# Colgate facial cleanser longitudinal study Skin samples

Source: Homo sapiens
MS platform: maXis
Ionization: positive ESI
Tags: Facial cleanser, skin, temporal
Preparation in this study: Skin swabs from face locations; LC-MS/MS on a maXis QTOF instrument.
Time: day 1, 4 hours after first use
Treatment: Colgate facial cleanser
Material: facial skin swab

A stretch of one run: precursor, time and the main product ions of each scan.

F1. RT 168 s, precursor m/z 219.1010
1. 219.097|100
2. 201.115|37
3. 200.130|15
4. 174.063|13
5. 186.066|13
6. 169.060|13
7. 189.094|13
8. 170.081|12
9. 160.995|11
10. 200.255|4

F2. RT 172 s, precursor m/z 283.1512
1. 283.150|100
2. 181.050|39
3. 123.043|28
4. 265.151|22
5. 267.159|20
6. 247.240|20
7. 237.033|19
8. 135.120|17
9. 207.100|17
10. 89.058|16

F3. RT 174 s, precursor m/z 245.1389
1. 245.140|100
2. 189.109|16
3. 227.125|10
4. 125.096|10
5. 228.020|7
6. 86.095|6
7. 126.102|6
8. 83.083|5
9. 171.099|5
10. 109.096|4

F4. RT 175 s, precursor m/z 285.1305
1. 285.131|100
2. 251.123|14
3. 267.157|13
4. 225.219|10
5. 108.055|9
6. 169.083|9
7. 281.152|9
8. 209.114|9
9. 125.093|9
10. 191.101|9

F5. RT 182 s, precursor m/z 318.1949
1. 133.088|100
2. 89.060|79
3. 177.110|53
4. 301.164|23
5. 265.165|20
6. 147.038|18
7. 191.104|17
8. 283.178|15
9. 155.097|14
10. 117.088|14

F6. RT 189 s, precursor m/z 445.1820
1. 445.181|100
2. 267.107|14
3. 394.229|11
4. 377.265|11
5. 245.056|11
6. 219.106|10
7. 113.064|10
8. 443.255|9
9. 86.096|8
10. 176.107|8

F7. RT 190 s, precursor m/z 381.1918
1. 381.188|100
2. 379.165|29
3. 147.062|25
4. 283.181|23
5. 229.048|21
6. 177.113|19
7. 269.025|19
8. 103.041|19
9. 225.147|18
10. 221.135|18

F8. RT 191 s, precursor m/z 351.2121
1. 351.216|100
2. 349.195|49
3. 333.210|36
4. 107.089|26
5. 99.045|21
6. 314.126|19
7. 289.144|18
8. 252.997|18
9. 335.176|18
10. 253.183|17

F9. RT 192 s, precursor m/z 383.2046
1. 133.084|100
2. 177.114|94
3. 383.205|67
4. 381.191|48
5. 381.241|42
6. 89.061|34
7. 221.134|28
8. 207.097|20
9. 154.058|14
10. 175.096|13

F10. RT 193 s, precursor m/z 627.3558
1. 627.357|100
2. 445.189|13
3. 151.035|12
4. 177.059|10
5. 367.214|10
6. 286.085|8
7. 271.165|7
8. 217.090|7
9. 287.149|7
10. 199.060|7

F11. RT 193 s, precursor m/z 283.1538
1. 265.176|100
2. 231.117|80
3. 196.176|73
4. 238.064|72
5. 247.239|66
6. 243.230|59
7. 265.149|58
8. 133.107|56
9. 210.068|56
10. 199.096|55

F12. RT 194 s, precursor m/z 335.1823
1. 335.182|100
2. 145.086|16
3. 221.135|15
4. 319.188|10
5. 103.073|10
6. 173.085|9
7. 188.070|9
8. 155.080|9
9. 141.095|9
10. 317.202|8

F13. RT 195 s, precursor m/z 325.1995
1. 325.202|100
2. 181.048|72
3. 323.182|18
4. 103.073|17
5. 163.075|13
6. 133.083|13
7. 305.175|13
8. 167.068|13
9. 199.059|11
10. 323.155|11

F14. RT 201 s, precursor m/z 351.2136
1. 351.212|100
2. 333.209|12
3. 349.163|7
4. 349.196|7
5. 250.147|5
6. 128.091|4
7. 143.107|4
8. 121.103|4
9. 163.114|4
10. 335.172|4

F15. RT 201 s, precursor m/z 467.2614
1. 467.264|100
2. 465.254|86
3. 177.111|20
4. 465.189|20
5. 133.087|18
6. 265.143|18
7. 251.120|16
8. 448.242|15
9. 449.236|14
10. 184.066|14

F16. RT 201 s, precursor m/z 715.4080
1. 715.413|100
2. 537.197|34
3. 367.200|28
4. 165.090|27
5. 368.198|26
6. 187.109|26
7. 343.094|26
8. 445.179|26
9. 179.116|25
10. 123.080|24

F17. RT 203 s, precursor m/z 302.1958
1. 302.192|100
2. 188.091|63
3. 283.153|61
4. 256.187|49
5. 163.109|40
6. 126.091|37
7. 285.135|34
8. 139.071|33
9. 151.077|31
10. 284.163|31

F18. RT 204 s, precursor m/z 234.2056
1. 234.203|100
2. 217.124|63
3. 186.184|47
4. 189.129|18
5. 87.025|8
6. 109.103|6
7. 107.083|5
8. 151.110|5

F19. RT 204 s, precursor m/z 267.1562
1. 267.155|100
2. 249.186|15
3. 183.106|12
4. 171.114|11
5. 94.038|11
6. 95.047|10
7. 184.997|10
8. 210.102|9
9. 153.128|9
10. 231.133|8

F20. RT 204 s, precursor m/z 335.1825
1. 335.181|100
2. 221.084|13
3. 175.036|9
4. 167.066|9
5. 249.138|8
6. 194.151|8
7. 105.076|7
8. 163.108|7
9. 301.187|7
10. 333.171|7

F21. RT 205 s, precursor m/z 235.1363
1. 217.123|100
2. 235.133|63
3. 187.187|10
4. 151.109|9
5. 218.125|9
6. 175.054|8
7. 186.183|7
8. 123.040|6
9. 200.138|5
10. 171.105|5

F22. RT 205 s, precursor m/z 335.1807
1. 335.183|100
2. 137.060|19
3. 333.164|15
4. 181.044|12
5. 121.886|10
6. 231.102|9
7. 143.110|9
8. 287.212|9
9. 163.107|8
10. 105.070|8

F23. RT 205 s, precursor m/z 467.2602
1. 467.254|100
2. 465.261|43
3. 139.073|19
4. 447.227|16
5. 465.303|15
6. 267.160|12
7. 342.215|11
8. 127.035|10
9. 235.116|9
10. 163.049|9

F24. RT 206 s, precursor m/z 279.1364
1. 211.074|100
2. 225.088|74
3. 232.167|70
4. 237.084|45
5. 141.065|28
6. 199.071|28
7. 121.105|27
8. 153.082|26
9. 219.101|26
10. 149.033|25

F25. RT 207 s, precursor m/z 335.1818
1. 335.184|100
2. 333.169|18
3. 184.073|12
4. 93.067|12
5. 181.045|11
6. 255.136|10
7. 145.084|10
8. 167.067|9
9. 277.147|8
10. 301.145|8

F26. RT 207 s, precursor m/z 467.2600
1. 467.258|100
2. 465.245|69
3. 433.253|30
4. 137.059|23
5. 209.073|21
6. 465.196|14
7. 165.058|13
8. 159.118|12
9. 175.109|12
10. 447.241|12

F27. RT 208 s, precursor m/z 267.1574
1. 267.159|100
2. 251.132|10
3. 249.150|9
4. 249.111|9
5. 251.169|8
6. 232.135|7
7. 265.139|7
8. 206.130|6
9. 191.114|6
10. 190.061|6

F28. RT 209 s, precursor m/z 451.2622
1. 451.266|100
2. 449.249|18
3. 433.243|16
4. 112.086|13
5. 351.212|10
6. 286.147|9
7. 449.200|9
8. 431.223|9
9. 123.047|9
10. 135.117|9

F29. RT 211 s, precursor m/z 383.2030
1. 383.203|100
2. 381.225|27
3. 381.191|25
4. 367.207|22
5. 349.210|17
6. 290.206|15
7. 203.076|14
8. 173.095|13
9. 177.115|13
10. 367.246|13

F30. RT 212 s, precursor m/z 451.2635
1. 451.264|100
2. 449.254|21
3. 433.257|17
4. 133.086|16
5. 435.262|12
6. 177.109|11
7. 405.227|9
8. 225.076|9
9. 168.100|9
10. 149.097|8

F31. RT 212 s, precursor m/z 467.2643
1. 467.261|100
2. 465.242|65
3. 251.127|42
4. 209.125|19
5. 349.194|17
6. 450.262|15
7. 133.084|14
8. 147.098|13
9. 464.244|13
10. 245.143|12

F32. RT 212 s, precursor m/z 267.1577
1. 267.154|100
2. 249.168|12
3. 205.158|10
4. 211.085|10
5. 190.064|9
6. 151.035|8
7. 141.126|8
8. 141.018|8
9. 169.117|7
10. 192.143|7

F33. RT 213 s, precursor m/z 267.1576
1. 267.156|100
2. 249.150|13
3. 241.146|12
4. 95.051|12
5. 265.141|12
6. 249.114|11
7. 173.095|11
8. 259.157|10
9. 238.064|10
10. 251.137|10

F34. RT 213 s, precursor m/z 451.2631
1. 451.264|100
2. 449.255|20
3. 449.216|8
4. 251.127|8
5. 433.258|8
6. 267.115|7
7. 295.180|7
8. 267.158|6
9. 225.157|6
10. 239.122|6

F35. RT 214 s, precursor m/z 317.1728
1. 149.058|100
2. 317.171|67
3. 150.062|33
4. 285.073|33
5. 219.208|32
6. 184.112|29
7. 169.088|27
8. 245.198|26
9. 110.058|25
10. 177.127|25

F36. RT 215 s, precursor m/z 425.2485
1. 425.245|100
2. 423.232|52
3. 349.175|39
4. 169.091|39
5. 207.141|35
6. 109.032|34
7. 94.064|29
8. 111.083|28
9. 305.169|27
10. 255.158|27

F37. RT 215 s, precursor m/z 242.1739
1. 242.172|100
2. 209.149|28
3. 200.163|17
4. 127.109|16
5. 240.162|16
6. 93.065|15
7. 127.039|13
8. 183.098|13
9. 165.160|13
10. 229.081|12

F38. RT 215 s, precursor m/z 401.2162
1. 383.145|100
2. 89.062|96
3. 167.074|78
4. 217.080|76
5. 245.139|74
6. 365.227|62
7. 401.214|60
8. 266.054|49
9. 177.154|46
10. 365.191|45

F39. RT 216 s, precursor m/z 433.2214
1. 307.169|100
2. 433.218|56
3. 349.176|44
4. 361.170|31
5. 379.255|28
6. 167.072|27
7. 171.082|20
8. 308.161|19
9. 431.240|19
10. 107.044|19

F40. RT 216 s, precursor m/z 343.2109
1. 163.073|100
2. 181.046|71
3. 224.124|28
4. 113.062|27
5. 273.193|27
6. 182.052|27
7. 341.200|27
8. 307.191|25
9. 179.075|24
10. 325.197|22

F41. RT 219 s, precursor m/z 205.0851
1. 205.088|100
2. 173.061|91
3. 190.064|65
4. 187.110|44
5. 155.056|26
6. 133.058|23
7. 133.093|22
8. 85.099|19
9. 185.050|17
10. 145.059|14

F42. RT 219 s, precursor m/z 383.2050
1. 381.188|100
2. 147.079|60
3. 381.216|58
4. 381.241|53
5. 335.199|49
6. 205.120|46
7. 213.051|46
8. 151.115|45
9. 203.068|45
10. 277.138|44

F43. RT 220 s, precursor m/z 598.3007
1. 184.071|100
2. 598.299|65
3. 265.139|9
4. 595.330|9
5. 167.068|8
6. 193.085|7
7. 253.071|6
8. 181.046|6
9. 95.086|6
10. 139.072|5

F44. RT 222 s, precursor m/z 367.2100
1. 367.206|100
2. 365.192|59
3. 183.103|39
4. 99.043|35
5. 117.090|28
6. 109.061|28
7. 365.228|23
8. 108.088|23
9. 251.117|20
10. 197.111|16

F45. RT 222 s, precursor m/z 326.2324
1. 326.236|100
2. 291.164|30
3. 309.208|24
4. 99.044|20
5. 161.054|20
6. 289.181|19
7. 83.047|18
8. 181.056|18
9. 267.180|18
10. 119.084|18

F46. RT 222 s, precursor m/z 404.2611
1. 404.262|100
2. 251.126|32
3. 118.049|30
4. 181.054|23
5. 163.106|21
6. 135.081|18
7. 386.229|17
8. 385.263|17
9. 155.101|17
10. 218.140|16

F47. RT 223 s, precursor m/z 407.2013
1. 407.203|100
2. 251.127|28
3. 405.220|13
4. 199.092|12
5. 389.210|11
6. 294.193|8
7. 247.135|8
8. 349.195|8
9. 121.101|8
10. 136.118|7

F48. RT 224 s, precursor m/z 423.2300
1. 423.235|100
2. 225.112|30
3. 421.263|27
4. 167.072|26
5. 421.217|23
6. 215.132|22
7. 99.042|21
8. 361.196|21
9. 184.106|20
10. 235.047|20

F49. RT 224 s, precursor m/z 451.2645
1. 451.268|100
2. 449.249|26
3. 215.128|20
4. 133.087|15
5. 245.138|9
6. 435.262|8
7. 121.037|7
8. 197.138|7
9. 151.070|7
10. 283.147|7

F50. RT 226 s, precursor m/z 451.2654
1. 451.266|100
2. 449.249|36
3. 433.254|14
4. 181.087|10
5. 431.229|8
6. 251.129|7
7. 432.240|7
8. 222.103|7
9. 449.185|6
10. 300.091|6

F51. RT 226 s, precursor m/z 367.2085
1. 365.191|100
2. 211.134|48
3. 225.108|42
4. 349.204|38
5. 307.153|35
6. 189.128|33
7. 297.110|33
8. 365.138|33
9. 249.149|29
10. 275.138|28

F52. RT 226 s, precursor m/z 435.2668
1. 435.271|100
2. 335.179|27
3. 433.253|24
4. 433.219|22
5. 399.245|19
6. 152.061|17
7. 249.147|16
8. 401.232|15
9. 243.103|14
10. 314.121|14

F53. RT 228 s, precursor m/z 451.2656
1. 451.266|100
2. 449.250|20
3. 251.127|10
4. 233.112|7
5. 263.125|7
6. 375.192|6
7. 333.166|6
8. 377.193|6
9. 393.218|6
10. 319.202|6

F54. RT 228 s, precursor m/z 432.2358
1. 432.231|100
2. 235.094|45
3. 181.048|40
4. 167.126|39
5. 377.262|36
6. 414.262|33
7. 368.130|30
8. 377.232|30
9. 333.095|29
10. 121.066|28

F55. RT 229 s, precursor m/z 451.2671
1. 451.262|100
2. 449.249|31
3. 251.124|10
4. 433.254|10
5. 167.072|9
6. 449.215|8
7. 431.229|6
8. 449.293|6
9. 169.093|6
10. 373.191|5

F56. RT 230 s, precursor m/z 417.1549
1. 191.069|100
2. 181.049|59
3. 228.137|24
4. 175.117|23
5. 263.090|23
6. 383.213|19
7. 389.126|19
8. 155.102|19
9. 192.077|19
10. 129.091|18

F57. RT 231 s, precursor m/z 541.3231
1. 215.126|100
2. 177.111|76
3. 133.089|69
4. 303.182|66
5. 541.328|62
6. 523.310|60
7. 539.341|46
8. 538.345|42
9. 524.319|41
10. 175.092|36

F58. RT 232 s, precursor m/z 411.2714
1. 409.193|100
2. 409.254|54
3. 107.084|36
4. 153.087|36
5. 393.191|29
6. 179.106|28
7. 391.184|27
8. 166.047|26
9. 176.118|24
10. 141.089|23

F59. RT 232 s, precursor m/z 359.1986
1. 163.075|100
2. 341.195|76
3. 295.187|62
4. 167.070|50
5. 189.114|50
6. 91.054|40
7. 227.165|40
8. 195.099|36
9. 185.133|35
10. 321.131|34

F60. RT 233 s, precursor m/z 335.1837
1. 335.181|100
2. 245.154|75
3. 319.188|30
4. 317.176|23
5. 167.075|19
6. 253.181|18
7. 169.084|13
8. 315.158|12
9. 113.059|11
10. 195.143|11
